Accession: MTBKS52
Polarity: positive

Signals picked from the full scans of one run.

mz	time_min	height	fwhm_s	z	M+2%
699.358	10.31	2.3e2	14	1	16
730.284	10.31	9.2e1	11	-	-
659.366	10.31	9.0e1	13	-	-
497.315	10.32	1.1e2	14	-	-
367.143	10.32	6.0e1	7	-	-
700.358	10.33	1.1e2	8	1	-
730.293	10.33	8.3e1	11	1	26
367.148	10.33	6.6e1	14	2	-
113.965	10.35	5.4e1	76	-	-
381.262	10.38	6.5e1	10	-	-
354.272	10.42	5.4e1	5	-	-
519.331	10.48	6.5e1	8	-	-
694.411	10.53	1.0e2	5	-	-
158.965	10.56	8.2e1	4	-	-
694.402	10.57	1.7e2	14	1	-
261.223	10.57	7.7e1	3	1	-
699.359	10.58	4.7e2	13	1	-
353.269	10.58	3.9e2	14	1	7
730.289	10.58	1.8e2	14	1	22
367.142	10.58	5.8e1	3	-	-
701.365	10.61	5.0e1	6	-	-
476.275	10.65	1.1e2	7	1	-
476.279	10.66	1.1e2	8	1	-
261.224	10.67	6.2e1	6	-	-
335.263	10.68	6.8e1	12	-	-
518.325	10.71	2.5e2	27	1	-
476.281	10.74	9.1e1	5	-	-
158.965	10.74	6.4e1	4	-	-
277.217	10.95	2.9e2	13	1	-
141.963	10.96	5.3e1	26	-	-
527.242	11.13	5.7e1	8	-	-
334.247	11.15	5.0e1	9	-	-
505.255	11.18	6.0e1	7	-	-
333.244	11.20	1.9e2	13	-	-
579.277	11.21	7.0e1	3	-	-
520.341	11.25	4.5e2	14	1	-
579.288	11.33	1.2e2	11	1	-
522.291	11.35	1.0e2	4	-	-
478.294	11.46	3.7e2	13	1	-
487.248	11.48	1.5e2	13	1	-
469.237	11.49	7.7e1	10	-	-
520.341	11.50	6.4e2	13	1	-
333.244	11.53	9.2e1	13	-	-
335.259	11.53	1.3e2	15	-	-
527.239	11.53	6.5e1	13	-	-
537.305	11.58	1.9e2	13	1	-
353.269	11.59	1.9e2	12	1	5
337.276	11.72	5.4e1	15	-	-
279.233	11.75	8.1e1	9	-	-
522.281	11.80	5.5e1	10	-	-
335.261	11.98	6.5e1	13	-	-
158.964	12.06	5.3e1	27	-	-
139.990	12.06	5.1e1	15	-	-
454.296	12.10	9.9e1	12	-	-
112.016	12.11	9.6e1	82	-	-
496.341	12.16	3.8e2	11	1	-
522.357	12.23	7.2e1	11	1	-
139.989	12.28	5.3e1	4	-	-
522.355	12.51	7.9e1	11	1	-
184.989	12.78	5.5e1	12	-	-
337.276	12.95	8.0e1	11	-	-
184.988	13.45	5.8e1	13	-	-
143.964	13.57	5.4e1	18	-	-
505.259	13.61	1.2e2	18	-	-
465.262	13.61	9.8e1	16	1	-
539.194	13.64	6.6e1	16	-	-
311.260	13.65	3.1e2	16	1	-
505.253	13.65	1.2e2	11	1	-
447.251	13.67	8.8e1	16	-	-
139.988	14.00	7.9e1	7	-	-
141.983	14.05	5.2e1	18	-	-
143.961	14.06	5.2e1	14	-	-
279.236	14.16	7.3e1	3	-	-
184.988	14.20	7.2e1	39	-	-
143.960	14.28	5.4e1	4	-	-
143.963	14.33	6.9e1	14	-	-
184.987	14.43	7.4e1	11	-	-
143.963	14.43	5.6e1	10	-	-
141.983	14.49	5.1e1	12	-	-
465.263	14.64	2.2e2	24	-	-
637.308	14.66	9.2e1	3	-	-
311.258	14.67	7.0e1	9	-	-
505.256	14.68	1.5e2	23	-	-
539.196	14.68	8.3e1	21	1	71
447.253	14.69	2.1e2	25	-	-
466.267	14.71	5.9e1	24	1	-
448.254	14.71	7.0e1	24	-	-
311.261	14.74	7.1e1	6	-	-
270.098	14.74	5.7e1	13	-	-
448.259	14.75	5.7e1	4	-	-
541.195	14.76	5.6e1	11	-	-
311.259	14.76	5.3e1	5	-	-
139.990	14.81	1.0e2	109	-	-
465.265	14.83	1.4e2	7	-	-
539.192	14.87	5.1e1	11	-	-
505.254	14.91	9.6e1	6	-	-
313.279	14.91	7.2e1	6	-	-
182.964	14.91	5.3e1	10	-	-
243.889	14.93	8.1e1	7	-	-
505.260	15.01	5.8e1	3	-	-
